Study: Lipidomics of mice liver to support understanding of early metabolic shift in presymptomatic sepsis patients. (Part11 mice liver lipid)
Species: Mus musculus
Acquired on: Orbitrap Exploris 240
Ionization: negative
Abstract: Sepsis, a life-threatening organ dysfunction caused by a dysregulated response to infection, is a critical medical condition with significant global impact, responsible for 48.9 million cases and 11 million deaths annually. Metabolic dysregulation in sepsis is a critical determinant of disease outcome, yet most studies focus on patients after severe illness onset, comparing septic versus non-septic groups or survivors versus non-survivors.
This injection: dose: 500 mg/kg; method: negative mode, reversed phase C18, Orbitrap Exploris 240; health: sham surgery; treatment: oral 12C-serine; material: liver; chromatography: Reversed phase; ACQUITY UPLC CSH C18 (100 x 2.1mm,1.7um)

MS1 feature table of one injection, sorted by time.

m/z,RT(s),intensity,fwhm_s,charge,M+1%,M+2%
926.610,791,6.7e5,5,1,79,-
1124.267,791,6.1e5,5,-,-,-
804.198,791,5.8e5,5,-,-,-
1198.188,791,5.4e5,6,1,76,-
826.638,791,4.7e5,5,-,-,-
288.936,791,4.6e5,138,-,-,-
325.184,791,3.7e5,16,-,-,-
201.071,792,1.2e6,4,-,-,-
936.112,792,1.0e6,4,1,89,56
1180.125,792,1.0e6,5,1,81,92
983.115,792,4.7e5,5,-,-,-
1211.262,792,3.4e5,4,-,-,-
935.112,792,8.5e5,5,-,-,-
981.116,792,6.4e5,5,-,-,-
1085.218,793,1.2e6,3,1,109,99
770.570,794,7.1e5,7,-,-,-
1190.157,794,7.3e5,10,1,81,47
992.206,794,3.3e5,3,-,-,-
652.543,794,1.3e5,3,-,-,-
1088.129,795,8.0e5,12,-,-,-
1184.124,795,2.4e5,6,-,-,-
1213.155,796,5.6e5,22,1,87,62
341.049,796,2.2e5,18,-,-,-
898.152,796,2.0e5,5,-,-,-
843.659,796,7.3e5,5,1,58,-
1289.171,796,6.2e5,19,-,-,-
210.950,796,4.0e5,16,-,-,-
820.585,796,3.6e5,5,1,62,-
256.955,796,3.5e5,20,-,-,-
930.545,796,1.7e5,4,1,91,-
1145.127,796,1.3e5,4,-,-,-
997.075,796,1.3e5,7,-,-,-
1161.218,797,1.1e6,5,1,106,-
862.558,797,5.6e5,4,1,44,-
924.528,797,1.9e5,4,-,-,-
1225.180,797,1.6e5,6,1,74,-
1057.225,797,1.4e5,5,1,105,-
1127.171,797,1.3e5,4,1,104,-
1083.183,798,8.9e5,8,1,40,-
971.190,798,8.8e5,3,1,37,-
1292.165,798,6.1e5,16,-,-,-
493.242,798,5.3e5,8,1,25,-
880.142,798,5.3e5,3,1,36,-
817.644,798,4.9e5,5,1,64,-
950.164,798,4.5e5,7,1,69,46
1032.189,798,4.1e5,5,1,86,-
1221.188,798,3.7e5,5,1,105,-
1294.157,798,3.0e5,19,-,-,-
1059.223,798,2.3e5,4,-,-,-
832.607,798,1.6e5,6,-,-,-
1290.172,798,7.0e5,11,-,-,-
1024.178,798,5.0e5,4,-,-,-
949.163,798,4.2e5,5,-,-,-
299.002,798,3.3e5,9,-,-,-
1240.169,798,2.8e5,13,-,-,-
1039.207,798,2.5e5,6,1,84,-
1035.181,798,1.8e5,3,-,-,-
852.656,798,1.7e5,3,-,-,-
1317.272,798,1.5e5,5,-,-,-
838.557,798,1.3e5,8,-,-,-
1349.263,798,1.3e5,4,-,-,-
1211.156,800,3.9e5,15,-,-,-
1042.197,800,2.1e5,6,-,-,-
346.018,800,1.8e5,7,-,-,-
1236.156,800,3.4e5,13,-,-,-
688.588,800,2.0e5,8,-,-,-
1043.184,800,1.5e5,9,-,-,-
1242.167,800,1.3e5,5,-,-,-
1291.168,801,7.9e5,15,-,-,-
1238.161,801,3.4e5,15,-,-,-
1100.194,801,2.0e5,8,-,-,-
1232.197,802,1.2e6,12,-,-,-
609.557,802,2.8e5,7,-,-,-
689.591,802,1.7e5,3,-,-,-
817.157,802,1.6e5,3,-,-,-
1235.158,802,3.8e5,8,-,-,-
1174.196,802,2.7e5,12,-,-,-
1241.167,802,2.4e5,14,-,-,-
1180.200,803,7.3e5,12,1,65,38
1293.159,803,5.0e5,19,-,-,-
1165.215,803,2.9e5,4,-,-,-
1295.156,803,2.0e5,10,-,-,-
232.915,803,1.7e5,18,-,-,-
1162.217,804,7.5e5,5,-,-,-
778.575,804,4.4e5,4,1,44,-
1216.150,804,2.8e5,19,-,-,-
1160.056,804,2.4e5,4,-,-,-
1162.140,804,1.7e5,8,1,85,-
935.111,804,1.1e6,5,1,87,90
1233.193,804,8.4e5,13,1,67,-
1093.151,804,5.7e5,5,1,66,57
953.126,804,4.4e5,5,-,-,-
884.638,804,4.1e5,5,1,63,-
1097.154,804,4.1e5,5,-,-,-
955.122,804,3.5e5,5,1,77,-
1162.053,804,3.4e5,5,1,76,40
846.622,804,2.5e5,7,-,-,-
1115.138,804,1.8e5,9,1,72,-
1243.167,804,1.4e5,7,-,-,-
802.574,805,4.5e5,4,1,57,-
